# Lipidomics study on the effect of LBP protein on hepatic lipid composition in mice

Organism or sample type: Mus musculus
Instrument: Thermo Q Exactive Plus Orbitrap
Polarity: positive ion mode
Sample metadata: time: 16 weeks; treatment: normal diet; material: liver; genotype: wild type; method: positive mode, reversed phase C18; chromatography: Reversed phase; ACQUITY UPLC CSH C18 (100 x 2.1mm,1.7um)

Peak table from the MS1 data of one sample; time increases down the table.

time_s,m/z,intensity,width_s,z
1032,259.155,1.4e5,10,-
1032,540.449,1.3e5,8,-
1032,556.444,1.2e5,8,-
1034,565.521,7.1e5,4,-
1034,923.886,6.8e5,5,-
1034,365.107,4.1e5,10,-
1034,231.124,1.6e5,10,-
1034,288.923,1.5e5,8,-
1034,610.544,1.5e5,10,-
1034,536.168,1.3e5,10,-
1034,278.221,1.1e5,7,-
1034,252.205,1.1e5,8,-
1034,257.139,1.0e5,8,-
1034,232.117,9.9e4,6,-
1034,302.234,8.6e4,7,-
1035,613.563,2.4e5,10,-
1035,924.738,2.0e5,4,-
1035,280.236,1.9e5,10,-
1035,267.233,1.8e5,8,-
1035,285.243,1.6e5,10,-
1035,940.723,1.4e5,8,-
1035,269.176,1.3e5,10,-
1035,219.212,1.2e5,8,-
1035,601.526,1.2e5,8,-
1035,327.218,1.1e5,7,-
1035,331.286,1.1e5,8,-
1035,687.205,1.1e5,10,-
1035,758.225,1.1e5,8,-
1035,220.935,9.7e4,8,-
1035,408.370,9.6e4,5,-
1035,300.218,6.9e4,8,-
1036,206.196,8.2e5,5,-
1036,897.718,7.6e5,5,-
1036,206.441,7.5e5,5,-
1036,887.687,6.5e5,4,1
1036,1688.497,5.6e5,4,1
1036,212.694,4.7e5,7,-
1036,206.447,4.7e5,5,-
1036,914.708,4.2e5,4,-
1036,979.623,3.2e5,4,-
1036,207.429,2.9e5,4,-
1036,913.703,2.5e5,7,-
1036,265.217,2.5e5,10,-
1036,284.296,2.2e5,11,-
1036,338.343,1.7e5,11,-
1036,280.264,1.6e5,10,-
1036,329.233,1.5e5,10,-
1036,212.951,1.5e5,5,-
1036,213.113,1.5e5,10,-
1036,201.113,1.2e5,10,-
1036,261.222,1.2e5,10,-
1036,228.233,1.2e5,10,-
1036,337.275,1.2e5,8,-
1036,243.160,1.2e5,8,-
1038,296.231,2.1e5,10,-
1038,330.265,1.8e5,11,-
1038,468.392,1.5e5,10,-
1038,245.227,1.0e5,10,-
1038,343.249,9.5e4,10,-
1040,663.457,6.5e5,153,-
1040,339.291,4.5e5,40,-
1040,354.338,4.3e5,25,-
1040,214.442,3.4e5,12,-
1042,213.950,7.5e5,9,-
1042,271.228,6.3e5,251,-
1042,214.437,6.1e5,13,-
1042,229.144,6.0e5,71,-
1042,241.217,5.9e5,9,-
1042,765.582,5.2e5,14,-
1043,217.108,6.1e5,39,-
1045,856.748,4.9e5,9,-
1047,897.790,9.2e5,5,1
1047,750.562,3.7e5,8,-
1047,827.784,3.0e5,8,-
1047,265.217,2.3e5,177,-
1047,424.364,1.9e5,8,-
1047,330.265,1.8e5,8,-
1047,502.413,1.7e5,8,-
1048,314.278,3.2e5,8,-
1048,285.207,2.7e5,8,-
1048,356.353,2.6e5,9,-
1048,285.243,2.3e5,8,-
1048,586.543,2.2e5,8,-
1048,1665.501,2.0e5,7,-
1048,221.191,1.8e5,8,-
1049,915.719,6.3e5,13,1
1049,925.893,5.2e5,5,-
1049,468.391,3.7e5,8,-
1049,613.563,3.7e5,184,-
1049,210.134,2.5e5,9,-
1049,211.134,2.5e5,8,-
1049,214.688,2.2e5,8,-
1049,338.343,2.2e5,8,-
1049,291.196,1.8e5,8,-
1049,283.228,1.8e5,8,-
1049,288.254,1.7e5,8,-
1049,281.212,1.5e5,8,-
1049,261.222,1.4e5,8,-
1049,235.170,1.4e5,8,-
1051,942.738,4.0e5,8,-
1051,526.433,3.9e5,8,-
1051,861.773,3.3e5,5,-
1051,1007.654,3.0e5,8,1
1051,516.428,2.7e5,31,-
1051,570.459,2.5e5,8,-
1051,383.318,2.3e5,8,-
1051,536.167,2.1e5,8,-
1051,298.247,2.0e5,8,-
1051,490.376,1.6e5,8,-
1051,265.180,1.5e5,8,-
1051,262.051,1.5e5,8,-
1051,237.084,1.4e5,8,-
1052,358.369,2.2e5,8,-
1052,249.186,2.1e5,8,-
1052,474.381,1.7e5,8,-
1052,369.264,1.6e5,8,-
1052,512.418,1.5e5,8,-
1053,1722.566,6.2e5,17,-
1055,226.709,1.0e6,4,-
1055,355.286,7.8e5,316,-
1055,342.310,6.2e5,6,-
1055,1765.572,5.0e5,8,-
1055,226.716,4.8e5,6,-
1055,255.233,4.6e5,172,-
1055,227.220,4.3e5,6,-
1055,380.215,4.1e5,8,-
1055,482.407,4.1e5,17,-
1055,221.451,4.0e5,10,-
1055,221.695,3.5e5,10,-
1055,401.343,3.4e5,13,-
1055,280.236,3.1e5,177,-
1055,217.196,3.0e5,31,-
1056,1716.608,1.0e6,6,1
1056,220.958,5.6e5,6,-
1056,235.207,5.5e5,18,-
1056,221.444,4.9e5,10,-
1056,614.574,4.8e5,16,-
1056,496.423,4.0e5,13,-
1056,225.149,3.9e5,9,-
1057,258.098,5.8e5,16,-
1057,263.238,5.6e5,245,-
1057,945.751,4.1e5,12,-
1057,970.771,4.1e5,10,-
1057,296.231,4.0e5,13,-
1057,213.113,3.1e5,22,-
1057,587.473,2.4e5,172,-
1057,638.575,2.3e5,80,-
1060,943.751,7.7e5,12,-
1060,325.239,1.9e5,71,-
1060,516.392,1.7e5,20,-
1060,272.150,9.9e4,68,-
1061,920.869,7.0e5,7,-
1061,280.098,4.4e5,189,-
1061,1692.528,2.9e5,7,-
1061,245.227,2.6e5,11,-
1061,1723.573,2.1e5,4,-
1061,243.160,2.1e5,56,-
1061,255.160,2.1e5,4,-
1061,656.585,1.7e5,18,-
1061,288.254,1.7e5,165,-
1061,283.284,1.6e5,7,-
1061,253.181,1.5e5,13,-
1061,439.382,1.4e5,51,-
1061,329.270,1.4e5,70,-
1061,300.218,1.1e5,30,-
1061,213.186,1.1e5,9,-
1061,223.134,1.1e5,7,-
1062,664.461,3.8e5,22,-
1062,227.129,3.0e5,203,-
1062,504.392,2.6e5,80,-
1062,298.247,2.1e5,70,-
1062,512.418,2.0e5,168,-
1062,231.124,1.9e5,168,-
1062,267.233,1.9e5,163,-
1062,1747.579,1.7e5,9,-
1062,255.197,1.6e5,70,-
1062,329.326,1.4e5,18,-
1062,202.108,1.2e5,7,-
1064,362.291,1.4e5,71,-
1064,489.400,1.2e5,40,-
1065,226.952,1.7e5,35,-
1065,265.005,1.1e5,67,-
1065,227.165,1.0e5,7,-
1065,271.155,1.0e5,67,-
1066,939.841,5.2e5,4,1
1066,960.900,4.3e5,7,1
1066,986.915,1.5e5,5,-
1066,299.186,9.9e4,57,-
1066,288.923,9.1e4,19,-
1066,251.129,6.2e4,18,-
1068,227.464,9.9e5,5,-
1068,227.221,9.0e5,4,-
1068,981.811,5.8e5,4,1
1068,227.471,5.8e5,5,-
1068,971.782,5.6e5,5,1
1068,1012.916,3.9e5,5,1
1068,1776.623,3.3e5,10,-
1068,228.452,2.8e5,4,-
1068,998.802,2.0e5,5,-
1068,546.403,1.9e5,70,-
1068,932.803,1.7e5,5,-
1068,211.134,1.7e5,163,-
1068,201.113,1.6e5,8,-
1068,228.459,1.4e5,5,-
1068,432.282,1.3e5,64,-
1068,237.149,1.3e5,27,-
1068,584.476,1.2e5,61,-
1068,355.249,1.0e5,64,-
1068,358.260,1.0e5,61,-
1068,575.506,9.6e4,19,-
1068,214.181,9.2e4,19,-
1068,249.150,8.2e4,30,-
1068,275.279,8.0e4,22,-
1068,355.342,7.1e4,30,-
1069,871.776,1.4e5,61,-
1069,307.228,1.1e5,65,-
1069,351.254,9.9e4,63,-
1069,300.263,9.5e4,60,-
1069,295.155,7.7e4,22,-
1069,544.424,7.6e4,22,-
1069,232.117,6.3e4,19,-
1070,243.124,1.6e5,68,-
1070,758.225,1.6e5,67,-
1070,323.223,1.0e5,61,-
1070,345.899,1.0e5,61,-
1070,327.218,1.0e5,61,-
1070,312.263,8.1e4,19,-
1070,208.134,7.7e4,42,-
1070,432.334,7.5e4,33,-
1072,949.899,3.6e5,11,-
1072,235.134,6.3e4,7,-
1072,397.297,6.0e4,14,-
1072,388.270,5.7e4,8,-
1073,927.838,3.0e5,4,1
1073,269.176,1.3e5,68,-
1073,289.181,7.0e4,11,-
1073,297.171,6.8e4,14,-
1075,228.197,1.1e5,67,-
1075,270.244,9.4e4,64,-
1075,903.770,6.9e4,11,-
1076,413.268,2.1e5,63,1
1076,760.224,7.1e4,14,-
1076,609.456,6.7e4,36,-
1077,247.170,8.1e4,8,-
1077,500.397,7.9e4,60,-
1077,644.499,7.0e4,12,-
1079,941.855,6.5e5,4,1
1079,1055.304,8.8e4,18,-
1079,917.719,6.0e4,7,-
1080,328.249,1.2e5,66,-
1080,373.312,8.9e4,14,-
1080,227.165,7.3e4,17,-
1080,380.339,7.1e4,22,-
1080,411.349,6.8e4,19,-
1080,367.249,6.5e4,29,-
1080,259.119,6.5e4,22,-
1081,594.658,1.3e5,10,-
1081,294.125,6.2e4,14,-
1081,270.044,6.2e4,8,-
1081,216.161,6.1e4,34,-
1083,311.128,3.2e5,59,-
1083,827.714,8.4e4,40,-
1083,685.439,7.4e4,26,-
1083,201.113,6.0e4,11,-
1084,1071.913,3.2e5,7,1
1084,765.581,2.7e5,71,-
1084,385.338,1.1e5,66,-
1084,261.132,9.6e4,14,-
1084,282.252,8.0e4,53,-
1084,440.412,6.5e4,10,-
1086,1066.958,6.7e5,7,1
1086,460.365,1.4e5,70,-
1086,483.411,1.1e5,44,-
1086,204.124,6.1e4,8,-
1086,273.207,5.9e4,25,-
1087,608.674,9.2e5,6,-
1087,793.689,1.7e5,11,-
1087,216.924,8.9e4,42,-
1087,230.249,8.1e4,55,-
1087,488.361,8.1e4,38,-
1087,211.170,7.1e4,15,-
1087,993.966,6.9e4,6,-
1087,560.418,6.5e4,8,-
1087,360.276,6.4e4,19,-
1088,622.689,3.3e5,5,-
1088,990.947,2.3e5,7,1
1088,301.542,1.2e5,12,-
1088,766.584,1.0e5,28,-
1088,230.176,9.7e4,34,-
1088,260.150,9.0e4,49,-
1088,313.217,8.6e4,12,-
1088,342.265,7.1e4,15,-
1088,227.207,5.7e4,15,-
1090,295.958,2.4e5,67,-
1090,1664.499,8.7e4,10,-
1090,369.353,7.7e4,33,-
1090,588.477,7.3e4,7,-
1090,283.176,6.5e4,18,-
1091,890.893,1.9e5,7,-
1091,446.350,9.0e4,52,-
1091,244.192,7.8e4,61,-
1091,222.150,7.7e4,18,-
1091,316.213,7.4e4,12,-
1091,378.979,6.8e4,9,-
1092,223.207,6.8e4,12,-
1092,272.259,6.4e4,17,-
1094,253.144,1.1e5,55,-
1094,640.591,9.0e4,22,-
1094,256.236,7.9e4,45,-
1094,214.181,6.4e4,19,-
1094,872.724,6.3e4,12,-
1095,553.513,7.3e4,10,-
1095,213.186,7.1e4,22,-
1096,251.129,8.0e4,22,-
1096,247.170,7.6e4,23,-
1096,1722.571,7.0e4,11,-
1096,315.254,6.7e4,22,-
1098,265.144,7.3e4,19,-
1098,215.165,6.7e4,19,-
1098,244.156,6.4e4,15,-
1099,992.963,4.2e5,10,1
1099,527.437,9.7e4,48,-
1099,227.207,6.4e4,10,-
1099,381.219,6.3e4,8,-
1099,233.155,6.1e4,14,-
1101,277.911,1.7e5,67,3
1101,230.176,8.2e4,26,-
1101,760.224,6.7e4,11,-
1101,211.097,6.6e4,25,-
1101,425.366,5.8e4,11,-
1102,650.721,2.8e5,7,-
1102,615.579,9.1e4,34,-
1102,654.570,7.4e4,12,-
1102,321.243,6.9e4,25,-
1102,341.197,6.9e4,22,-
1102,547.405,6.8e4,11,-
1102,295.155,6.6e4,22,-
1103,235.134,7.4e4,16,-
1103,573.903,6.4e4,21,-
1105,492.407,9.8e4,43,-
1105,766.584,8.7e4,23,-
1105,909.789,7.8e4,10,-
1105,418.318,7.0e4,8,-
1105,250.989,6.0e4,7,-
1106,639.579,7.4e4,15,-
1106,205.087,7.0e4,21,-
1106,1718.544,6.6e4,7,-
1108,283.155,9.0e4,40,-
1108,269.139,7.6e4,51,-
1108,261.186,7.5e4,8,-
1108,229.181,7.0e4,16,-
1108,681.487,6.7e4,27,-
1108,313.218,6.4e4,14,-
1109,294.216,9.7e4,49,-
1109,257.212,8.9e4,55,-
1109,246.244,7.5e4,12,-
1110,469.355,8.2e4,20,-
1110,373.312,7.4e4,19,-
1110,462.345,6.3e4,10,-
1112,339.254,7.8e4,18,-
1112,233.155,6.9e4,8,-
1112,215.165,6.2e4,7,-
1112,393.067,6.0e4,14,-
1113,647.462,6.4e4,26,-
1113,544.423,6.4e4,7,-
1114,664.737,3.5e5,8,-
1114,312.226,8.2e4,20,-
1114,455.339,7.8e4,15,-
1114,293.249,7.6e4,11,-
1114,219.175,7.3e4,12,-
1114,227.207,6.3e4,12,-
1114,237.113,6.2e4,14,-
1114,219.702,5.9e4,36,-
1116,470.409,9.8e4,16,-
1116,252.233,9.0e4,49,-
1116,685.440,6.9e4,21,-
1116,1722.569,6.7e4,18,-
1117,295.264,1.3e5,70,-
1117,276.197,6.8e4,22,-
1117,654.571,6.8e4,12,-
1117,246.171,5.7e4,11,-
1118,383.281,7.2e4,18,-
1118,366.110,6.4e4,12,-
1118,300.291,6.0e4,7,-
1118,453.360,5.6e4,19,-
1118,530.444,5.6e4,10,-
1120,469.407,2.0e5,67,-
1120,303.130,1.7e5,55,-
1120,241.223,1.2e5,59,-
1120,640.590,9.4e4,20,-
1120,201.113,7.2e4,10,-
1120,249.150,7.0e4,20,-
1120,211.097,6.8e4,15,-
1120,439.215,6.7e4,14,-
1120,978.945,6.2e4,14,-
1121,612.559,6.6e5,263,-
1121,502.376,1.2e5,70,-
1121,393.102,1.0e5,57,-
1121,272.231,8.1e4,51,-
1121,939.910,8.1e4,15,-
